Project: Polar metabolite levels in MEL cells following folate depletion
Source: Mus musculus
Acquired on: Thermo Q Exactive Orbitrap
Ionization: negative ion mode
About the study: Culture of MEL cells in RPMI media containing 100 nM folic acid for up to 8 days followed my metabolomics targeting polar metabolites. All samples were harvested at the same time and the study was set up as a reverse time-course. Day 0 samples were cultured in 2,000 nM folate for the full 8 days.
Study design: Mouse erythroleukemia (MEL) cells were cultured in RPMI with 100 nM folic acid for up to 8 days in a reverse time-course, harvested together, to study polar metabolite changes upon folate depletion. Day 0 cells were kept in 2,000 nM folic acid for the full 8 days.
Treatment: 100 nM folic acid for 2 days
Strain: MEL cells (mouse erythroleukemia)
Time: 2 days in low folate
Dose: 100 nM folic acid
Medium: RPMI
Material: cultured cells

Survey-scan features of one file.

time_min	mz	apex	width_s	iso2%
14.87	143.916	3.0e4	34	-
14.92	117.020	2.1e5	21	-
14.94	111.009	2.9e5	44	-
14.97	99.009	1.5e5	181	-
14.97	125.901	6.7e4	13	-
14.97	192.912	4.3e4	229	-
15.02	84.009	4.3e5	13	-
15.02	195.907	1.2e5	227	-
15.02	238.890	3.6e4	51	-
15.04	272.884	2.0e5	202	-
15.09	112.938	1.0e5	12	-
15.19	128.036	3.8e5	42	-
15.22	116.929	4.6e5	16	-
15.22	147.030	2.5e5	197	-
15.22	125.901	6.8e4	15	-
15.22	196.904	3.3e4	143	-
15.22	150.939	3.2e4	84	-
15.24	117.020	1.9e5	6	-
15.24	296.884	4.1e4	229	-
15.32	273.884	4.2e4	95	-
15.32	350.862	4.1e4	60	-
15.32	320.897	3.9e4	176	-
15.34	117.020	2.0e5	15	-
15.39	116.929	4.0e5	23	-
15.42	172.918	3.7e4	221	-
15.47	125.901	6.1e4	17	-
15.49	84.009	5.3e5	38	-
15.49	94.993	4.1e5	70	-
15.49	238.892	5.8e4	17	-
15.49	318.859	4.5e4	18	-
15.49	220.937	3.7e4	205	-
15.59	125.901	6.3e4	14	-
15.59	298.915	5.7e4	176	-
15.77	117.020	2.0e5	17	-
15.77	105.020	1.4e5	24	-
15.77	133.015	7.6e4	112	-
15.79	95.980	2.0e5	41	-
15.79	96.978	1.4e5	53	-
15.82	94.993	4.2e5	21	-
15.82	156.944	2.9e5	144	-
15.82	256.891	5.8e4	221	-
15.84	116.929	3.5e5	20	-
15.84	164.940	4.4e4	195	-
15.92	84.009	6.2e5	11	-
16.07	96.970	3.5e5	44	-
16.07	105.020	1.6e5	131	-
16.09	128.036	3.7e5	9	-
16.15	116.960	1.1e5	21	-
16.15	125.901	6.7e4	33	-
16.30	95.980	1.8e5	15	-
16.37	125.900	5.3e4	27	-
16.42	128.036	3.7e5	24	-
16.45	125.901	6.2e4	30	-
16.55	116.929	3.7e5	17	-
16.57	95.980	1.8e5	35	-
16.62	96.978	1.2e5	17	-
16.70	128.036	3.8e5	18	-
16.82	117.020	2.0e5	63	-
16.95	116.929	3.4e5	12	-
16.95	117.020	1.9e5	9	-
16.95	329.926	3.3e4	131	-
16.97	96.978	1.1e5	12	-
17.05	128.036	3.8e5	12	-
17.05	96.970	3.1e5	20	-
17.12	125.901	5.2e4	15	-
17.23	328.926	1.9e5	210	-
17.23	406.904	1.1e5	224	-
17.23	146.966	9.0e4	128	-
17.23	125.900	5.5e4	15	-
17.25	96.978	1.2e5	23	-
17.30	156.944	2.7e5	53	-
17.33	139.052	3.7e4	269	-
17.38	96.970	2.9e5	38	-
17.40	95.980	1.8e5	86	-
17.43	116.929	4.1e5	8	-
17.50	90.972	6.1e5	9	-
17.50	128.036	3.6e5	12	-
17.55	125.901	4.8e4	24	-
17.55	336.870	3.7e4	88	-
17.58	128.036	3.7e5	9	-
17.73	314.887	8.7e4	181	-
17.73	117.929	5.5e4	245	-
17.75	84.009	4.7e5	54	-
17.75	125.901	3.9e4	9	-
17.83	117.020	1.8e5	15	-
17.90	125.900	3.8e4	23	-
17.93	250.949	2.0e5	194	-
17.96	120.973	2.5e5	148	-
17.96	117.020	1.8e5	9	-
17.98	96.970	2.7e5	8	-
18.01	99.009	1.3e5	17	-
18.01	96.978	1.1e5	24	-
18.01	354.880	5.8e4	136	-
18.03	154.960	1.0e5	166	-
18.06	332.898	3.5e4	143	-
18.08	120.973	2.7e5	18	-
18.08	125.900	3.7e4	24	-
18.11	128.036	3.5e5	27	-
18.11	96.970	2.9e5	11	-
18.21	129.020	3.8e5	55	-
18.31	122.968	2.0e5	139	-
18.33	110.025	2.0e5	24	-
18.33	114.952	4.0e4	257	-
18.33	135.046	3.9e4	376	-
18.36	99.009	1.3e5	14	-
18.38	128.036	3.5e5	12	-
18.38	172.971	3.3e5	193	-
18.38	120.973	2.8e5	8	-
18.41	154.960	8.5e4	24	-
18.41	125.900	3.2e4	11	-
18.43	254.920	1.1e5	143	-
18.43	294.913	3.2e4	51	-
18.43	276.902	3.1e4	71	-
18.46	116.929	4.6e5	54	-
18.46	156.909	1.9e5	32	-
18.46	116.960	1.2e5	72	-
18.46	160.911	7.0e4	27	-
18.46	157.910	4.7e4	29	-
18.48	99.009	1.0e5	6	-
18.48	158.909	6.2e4	29	-
18.48	376.862	4.8e4	72	-
18.58	96.970	2.7e5	17	-
18.61	316.895	3.7e4	33	-
18.63	146.966	4.0e5	30	-
18.66	388.866	3.4e4	8	-
18.68	96.970	2.8e5	30	-
18.68	606.782	3.2e4	6	-
18.71	105.020	1.7e5	60	-
18.73	178.976	6.5e4	15	-
18.73	629.788	4.5e4	9	-
18.76	821.722	4.6e4	9	-
18.76	160.062	3.3e4	109	-
18.78	156.944	5.5e5	25	-
18.78	194.953	8.0e4	63	-
18.78	109.041	6.2e4	141	-
18.78	125.901	5.6e4	12	-
18.78	91.040	3.8e4	253	-
18.81	128.036	3.8e5	29	-
18.81	117.020	2.1e5	57	-
18.81	136.041	1.6e5	283	-
18.81	118.919	6.6e4	128	-
18.81	196.936	6.4e4	13	-
18.81	894.704	5.6e4	9	-
18.81	682.772	5.2e4	10	-
18.83	222.916	4.0e5	27	-
18.83	101.981	1.1e5	26	-
18.83	160.965	6.8e4	16	-
18.83	158.945	6.5e4	11	-
18.83	140.966	5.8e4	15	-
18.86	310.879	9.6e4	10	-
18.86	788.742	9.4e4	10	-
18.86	803.409	9.1e4	4	-
18.86	138.942	8.3e4	19	-
18.86	100.041	8.2e4	42	-
18.86	292.909	6.4e4	10	-
18.88	96.978	1.5e5	119	-
18.88	122.962	1.2e5	9	-
18.88	240.950	1.1e5	6	-
18.88	408.856	6.9e4	12	-
18.90	137.036	1.4e5	26	-
18.90	101.019	7.5e4	9	-
18.93	306.923	2.9e5	43	-
18.93	122.960	1.1e5	7	-
18.93	288.888	1.1e5	10	-
18.93	228.816	9.6e4	9	-
18.93	412.887	9.6e4	17	-
18.93	500.816	8.8e4	11	-
18.95	266.930	4.7e5	49	-
18.95	122.963	3.8e5	13	-
18.95	82.975	3.2e5	11	-
18.95	188.869	1.4e5	26	-
18.95	416.844	1.2e5	18	-
18.95	244.906	1.1e5	19	-
18.95	91.745	7.9e4	9	-
18.97	134.974	2.8e5	37	-
18.97	100.982	2.6e5	9	-
18.97	208.955	2.3e5	28	-
18.97	417.857	2.3e5	33	-
18.97	188.956	1.7e5	23	-
18.97	399.885	1.7e5	24	-
18.97	558.819	1.6e5	9	-
18.97	286.891	1.5e5	28	-
18.97	101.013	1.2e5	36	-
18.97	184.964	1.2e5	13	-
18.97	188.926	1.2e5	11	-
18.97	228.819	1.1e5	6	-
19.00	256.927	2.9e5	33	-
19.00	399.872	2.1e5	26	-
19.00	609.792	1.5e5	11	-
19.00	188.855	1.3e5	10	-
19.02	397.861	3.6e5	7	-
19.02	931.197	2.9e5	21	-
19.02	378.888	2.7e5	27	-
19.02	362.892	2.0e5	26	-
19.02	314.919	1.0e5	13	-
19.05	188.948	5.2e5	30	-
19.05	838.399	3.5e5	20	-
19.05	661.453	3.1e5	24	-
19.05	168.962	3.0e5	37	-
19.05	100.983	2.6e5	20	-
19.05	803.409	2.4e5	13	-
19.05	873.719	2.4e5	23	-
19.05	180.927	2.3e5	37	-
19.05	664.784	1.8e5	11	-
19.05	246.899	1.6e5	31	-
19.05	228.958	1.5e5	40	-
19.05	229.048	1.4e5	30	-
19.05	578.815	1.2e5	11	-
19.05	150.963	1.2e5	38	-
19.07	228.944	5.6e5	33	-
19.07	82.975	5.4e5	23	-
19.07	100.002	4.7e5	28	-
19.07	164.965	3.3e5	36	-
19.07	505.836	2.8e5	31	-
19.07	311.892	2.6e5	18	-
19.07	183.985	2.4e5	16	-
19.07	122.974	2.3e5	34	-
19.07	866.725	2.1e5	20	-
19.07	253.928	2.0e5	31	-
19.07	123.004	1.8e5	31	-
19.07	303.910	1.7e5	27	-
19.07	402.373	1.5e5	27	-
19.07	720.770	1.3e5	21	-
19.07	770.752	1.3e5	24	-
19.07	122.976	1.1e5	13	-
19.09	878.217	5.4e5	13	-
19.09	269.928	5.0e5	26	-
19.09	335.399	4.9e5	23	-
19.09	966.019	4.9e5	20	-
19.09	898.213	4.6e5	16	-
19.09	979.348	3.6e5	13	-
19.09	355.903	3.4e5	10	-
19.09	527.331	2.7e5	23	-
19.09	332.902	2.4e5	24	-
19.09	600.818	2.4e5	21	-
19.09	124.002	2.3e5	37	-
19.09	909.040	2.1e5	18	-
19.09	813.741	2.1e5	17	-
19.09	188.853	2.0e5	28	-
19.09	244.964	2.0e5	30	-
19.09	228.817	1.8e5	20	-
19.09	296.920	1.8e5	16	-
19.09	73.977	1.6e5	21	-
19.09	138.999	1.5e5	24	-
19.09	468.857	1.4e5	14	-
19.09	779.766	1.4e5	20	-
19.09	82.086	1.4e5	20	-
19.12	825.232	6.2e5	14	-
19.12	122.963	5.0e5	34	-
19.12	732.431	4.2e5	11	-
19.12	860.389	4.0e5	23	-
19.12	91.640	3.6e5	21	-
19.12	673.800	3.6e5	14	-
19.12	825.065	3.5e5	18	-
19.12	366.886	3.4e5	24	-
19.12	754.423	3.2e5	24	-
19.12	895.709	3.2e5	16	-
19.12	386.882	3.1e5	34	-
19.12	91.638	2.8e5	23	-
19.12	644.788	2.6e5	11	-
19.12	896.043	2.5e5	16	-
19.12	79.865	2.4e5	20	-
19.12	202.953	2.2e5	34	-
19.12	860.723	2.2e5	24	-
19.12	556.809	2.2e5	7	-
19.12	732.765	2.2e5	23	-
19.12	103.414	2.2e5	23	-
19.12	485.855	2.1e5	26	-
19.12	452.854	2.0e5	31	-
19.12	951.195	2.0e5	24	-
19.12	122.923	1.9e5	31	-
19.12	788.742	1.8e5	18	-
19.12	76.200	1.8e5	21	-
19.12	73.978	1.7e5	26	-
19.12	726.781	1.7e5	18	-
19.12	817.404	1.7e5	20	-
19.12	103.412	1.5e5	24	-
19.12	82.087	1.3e5	18	-
19.12	87.974	1.2e5	10	-
19.12	250.940	1.1e5	9	-
19.12	400.599	1.0e5	10	-
19.12	85.751	9.7e4	21	-
19.12	350.872	8.9e4	20	-
19.14	845.231	5.8e5	11	-
19.14	480.854	5.3e5	26	-
19.14	165.974	4.7e5	20	-
19.14	683.780	3.5e5	14	-
19.14	454.353	3.1e5	20	-
19.14	931.030	2.5e5	17	-
19.14	790.078	2.3e5	20	-
19.14	354.894	2.2e5	16	-
19.14	768.088	2.0e5	23	-
19.14	205.966	1.8e5	26	-
19.14	288.888	1.5e5	7	-
19.14	87.973	1.2e5	18	-
19.14	100.219	1.0e5	26	-
19.16	182.989	5.9e5	38	-
19.16	389.879	5.3e5	27	-
19.16	706.785	4.2e5	7	-
19.16	522.865	4.1e5	18	-
19.16	449.863	3.9e5	21	-
19.16	356.905	3.3e5	26	-
19.16	315.403	3.1e5	16	-
19.16	489.855	3.0e5	24	-
19.16	719.100	2.9e5	17	-
19.16	567.833	2.6e5	18	-
19.16	662.774	2.4e5	16	-
19.16	187.956	2.3e5	30	-
19.16	79.864	2.0e5	23	-
19.16	601.808	2.0e5	14	-
19.16	142.983	1.8e5	31	-
19.16	73.728	7.7e4	28	-
19.19	99.007	4.6e5	21	-
19.19	388.889	4.0e5	20	-
19.19	334.918	3.2e5	30	-
19.19	334.881	3.2e5	27	-
19.19	294.891	3.0e5	24	-
19.19	909.374	2.7e5	17	-
19.19	620.816	2.5e5	20	-
19.19	420.866	2.3e5	24	-
19.19	156.955	2.2e5	23	-
19.19	707.774	2.1e5	26	-
19.19	189.026	2.1e5	28	-
19.19	70.313	1.9e5	24	-
19.19	697.110	1.8e5	6	-
19.19	888.047	1.6e5	11	-
19.19	76.199	1.3e5	21	-
19.19	823.732	1.2e5	11	-
19.19	101.020	1.2e5	36	-
19.21	188.949	6.0e5	24	-
19.21	408.885	5.7e5	24	-
19.21	944.028	4.8e5	17	-
19.21	122.964	4.4e5	30	-
19.21	648.122	4.3e5	16	-
19.21	789.745	3.9e5	14	-
19.21	803.074	3.8e5	21	-
19.21	588.838	3.1e5	24	-
19.21	270.929	3.0e5	27	-
19.21	211.953	2.7e5	28	-
19.21	767.754	2.6e5	17	-
19.21	293.920	2.5e5	7	-
19.21	438.867	2.3e5	40	-
19.21	984.180	2.2e5	16	-
19.21	838.732	2.2e5	23	-
19.21	523.821	2.2e5	23	-
19.21	576.805	1.9e5	28	-
19.21	591.804	1.7e5	17	-
19.21	162.968	1.6e5	18	-
19.21	359.893	1.4e5	33	-
19.21	228.842	1.0e5	14	-
19.21	85.752	9.8e4	18	-
19.23	333.900	3.1e5	16	-
19.23	419.868	2.7e5	27	-
19.23	450.843	2.3e5	28	-
19.23	478.859	2.0e5	18	-
19.23	472.851	1.9e5	21	-
19.23	122.932	1.9e5	21	-
19.23	852.724	1.8e5	6	-
19.23	383.890	1.8e5	27	-
19.23	199.956	1.7e5	9	-
19.23	186.973	1.7e5	33	-
19.23	122.922	1.6e5	30	-
19.23	812.750	1.5e5	16	-
19.23	189.011	1.4e5	16	-
19.23	402.886	1.4e5	27	-
19.23	100.958	1.2e5	30	-
19.23	118.918	1.2e5	24	-
19.26	122.972	4.6e5	36	-
19.26	190.956	2.3e5	31	-
19.26	538.822	2.2e5	13	-
19.26	590.817	2.1e5	28	-
19.26	470.840	1.5e5	37	-
19.26	611.803	1.5e5	10	-
19.26	146.980	1.4e5	24	-
19.26	296.920	1.3e5	10	-
19.26	609.792	1.3e5	18	-
19.26	70.312	1.2e5	24	-
19.26	83.726	1.0e5	31	-
19.26	122.975	1.0e5	19	-
19.28	188.932	6.0e5	17	-
19.28	344.878	4.4e5	21	-
19.28	291.896	4.0e5	38	-
19.28	228.942	4.0e5	30	-
19.28	372.895	3.4e5	43	-
19.28	145.979	2.7e5	33	-
19.28	294.919	2.2e5	34	-
19.28	394.853	1.7e5	21	-
19.28	558.819	1.6e5	20	-
19.28	503.825	1.6e5	30	-
19.28	315.903	1.5e5	9	-
19.28	664.785	1.5e5	10	-
19.28	141.982	1.5e5	31	-
19.28	314.919	1.3e5	9	-
19.28	232.925	1.3e5	10	-
19.31	228.923	3.8e5	10	-
19.31	123.005	1.5e5	17	-
19.33	364.875	3.0e5	37	-
19.33	439.864	2.1e5	28	-
19.33	434.845	1.8e5	40	-
19.33	185.972	1.7e5	33	-
